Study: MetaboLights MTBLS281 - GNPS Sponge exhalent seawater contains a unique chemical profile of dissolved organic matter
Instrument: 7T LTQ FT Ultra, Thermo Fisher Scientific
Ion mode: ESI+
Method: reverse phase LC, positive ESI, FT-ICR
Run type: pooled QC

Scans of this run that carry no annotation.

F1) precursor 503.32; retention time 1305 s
209.0153;17.8 291.1194;14.6 305.1317;25.2 331.3768;56.6 375.1983;61.2 441.1111;14.1 459.5360;13.0 467.5009;25.6 485.3114;100.0 486.2710;44.7

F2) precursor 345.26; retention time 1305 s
196.9513;4.5 199.1696;3.4 217.1633;96.0 218.1819;12.0 242.8011;3.9 281.2074;8.2 295.2407;6.0 309.2944;94.4 327.0456;100.0 328.2983;17.3

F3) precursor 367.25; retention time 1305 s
223.8953;18.8 237.2538;44.2 291.1608;16.5 302.8670;14.7 308.2238;22.9 310.1595;19.7 330.9708;25.7 349.2005;100.0 350.1744;77.1 353.3763;11.4

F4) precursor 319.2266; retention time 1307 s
122.0509;61.1 229.2175;49.8 236.9478;33.2 241.2478;38.0 257.2943;40.0 258.9850;76.4 261.1842;45.6 265.3111;29.7 273.2032;100.0 300.8113;89.3

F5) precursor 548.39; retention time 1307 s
233.0723;71.3 331.3704;34.3 345.0741;100.0 424.8690;38.2 430.4146;57.8 475.1427;48.3 485.4182;37.4 517.0472;68.8 519.3040;61.7 529.9706;78.2

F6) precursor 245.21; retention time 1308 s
86.9141;13.9 146.1151;12.4 162.1604;46.5 185.1024;16.3 190.1032;15.6 198.9030;22.0 202.9924;24.7 204.1253;12.2 217.1320;70.5 227.1902;100.0

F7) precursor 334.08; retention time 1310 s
111.0071;2.5 218.0720;2.6 229.9892;2.9 263.1273;3.5 276.2396;4.1 289.3101;5.9 306.2841;2.7 315.1559;2.7 316.0971;18.9 334.0776;100.0

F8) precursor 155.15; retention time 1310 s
73.0228;100.0 95.8806;9.0 98.8920;18.2 100.0278;4.4 109.0597;4.7 113.1236;15.4

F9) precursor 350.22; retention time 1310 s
245.9889;10.5 250.1330;11.5 290.2533;9.5 296.2344;34.3 304.2445;25.0 306.3491;14.6 307.0481;11.2 319.0197;9.1 332.1076;100.0 333.1497;16.8

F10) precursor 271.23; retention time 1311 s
123.9851;14.0 150.1376;16.0 157.1593;9.3 188.2362;13.5 199.1087;38.4 210.0899;13.2 227.1539;40.2 235.1914;83.0 243.0340;28.9 252.7739;100.0

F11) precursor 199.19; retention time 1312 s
70.0256;6.0 82.9074;14.6 83.9607;28.6 111.9428;6.1 129.1216;5.8 139.0851;27.0 162.9109;11.0 167.0333;5.9 181.0116;100.0 181.8265;24.7

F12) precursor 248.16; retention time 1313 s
145.1208;24.4 176.1163;24.9 188.2133;34.8 203.0640;23.8 206.1109;37.8 213.0805;69.5 219.1297;46.5 227.0050;66.5 230.1417;100.0 231.2607;31.2

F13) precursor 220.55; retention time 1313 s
95.9850;7.2 142.1402;16.1 159.1647;17.7 165.0275;9.9 179.0731;7.5 189.0602;9.9 191.9170;33.4 202.0290;47.5 203.0387;100.0 205.1795;36.5

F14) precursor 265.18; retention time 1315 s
181.1281;10.7 182.0301;100.0 247.1309;12.6

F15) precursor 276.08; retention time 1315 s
185.1884;14.9 204.0473;24.6 217.1189;24.9 219.0952;13.9 230.1252;27.9 240.0487;34.5 244.2889;9.2 247.9421;15.7 258.2044;100.0 261.2611;6.8

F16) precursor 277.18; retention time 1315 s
164.8138;13.6 200.0590;8.9 220.9772;100.0 231.0445;4.2 235.0372;7.0 241.1827;8.1 245.0035;8.0 247.1928;9.5 249.1535;8.1 259.1521;33.4

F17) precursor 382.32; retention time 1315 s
207.1560;9.5 207.8296;14.1 254.9079;25.9 336.7944;46.8 338.2629;15.8 340.0769;20.5 346.1647;19.1 347.2817;16.3 354.3085;22.4 364.0680;100.0

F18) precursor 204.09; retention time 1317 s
126.0642;100.0 130.1136;7.4 145.1438;18.0 147.1205;7.8 148.0444;17.4 160.1476;9.1 168.0032;39.3 173.9805;9.0 175.9277;10.5 185.9755;89.8

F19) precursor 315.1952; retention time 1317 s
121.0497;5.6 187.1435;44.3 212.9476;10.2 228.7796;8.8 255.0978;10.4 270.2930;5.0 271.2993;16.7 273.1092;14.9 297.0673;100.0 300.3041;4.5

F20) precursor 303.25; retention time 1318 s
121.0500;12.9 172.2241;6.9 205.0859;5.7 224.2484;6.9 258.2987;10.5 258.9038;6.8 261.2650;17.5 267.3348;6.4 269.0630;11.0 285.0875;100.0

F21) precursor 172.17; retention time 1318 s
73.9674;6.3 84.9492;7.9 89.0604;14.3 100.9584;3.8 116.0114;18.6 127.0297;10.8 130.1509;100.0 131.0833;3.6 144.1768;11.7

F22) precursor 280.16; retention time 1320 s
148.9261;36.8 150.0381;21.6 166.9984;100.0 167.9325;93.1 262.1697;12.3

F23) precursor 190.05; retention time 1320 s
84.0357;3.2 94.1285;3.3 94.9875;7.1 115.9512;7.6 148.1867;30.2 149.1218;100.0 160.0434;6.1 172.0100;10.1 172.9477;6.7

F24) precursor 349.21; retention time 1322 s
184.0780;4.7 277.1870;4.2 289.1713;3.6 295.2238;37.6 303.3044;4.3 307.1429;6.0 313.0262;6.7 321.0227;6.4 331.1029;100.0 332.0260;5.0

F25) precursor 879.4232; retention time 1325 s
665.2201;54.2 759.5495;88.7 835.7962;100.0

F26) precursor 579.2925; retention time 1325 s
301.1341;100.0 411.2924;6.5 416.2065;7.2 431.2329;14.1 439.1679;6.8 531.4633;7.0 533.7431;11.7 534.3599;7.8 542.7765;7.9 561.1969;23.1

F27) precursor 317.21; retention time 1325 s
149.0867;21.6 161.0934;12.9 175.1541;40.6 189.0771;12.5 201.0590;6.5 215.2751;4.1 253.2938;18.0 271.1785;100.0 273.2262;6.9 299.0967;18.6

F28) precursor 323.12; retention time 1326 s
174.9993;100.0 210.9978;15.1 249.1782;10.0 267.1443;8.2 277.1555;11.7 279.3139;7.9 280.2239;5.0 283.0555;5.0 290.9240;10.7 305.0860;49.9

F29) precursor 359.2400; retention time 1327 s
111.0971;13.8 259.0574;22.6 278.8059;14.9 296.2956;19.8 303.0823;20.4 315.2108;30.6 323.2286;19.2 331.1462;12.8 332.0715;19.1 341.1316;100.0

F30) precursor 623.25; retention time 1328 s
322.8609;22.8 332.2764;7.4 333.2892;9.9 475.1913;100.0 552.6664;9.4 553.4085;17.8 565.5936;7.2 587.1946;8.1 595.4450;20.3 606.2353;11.6
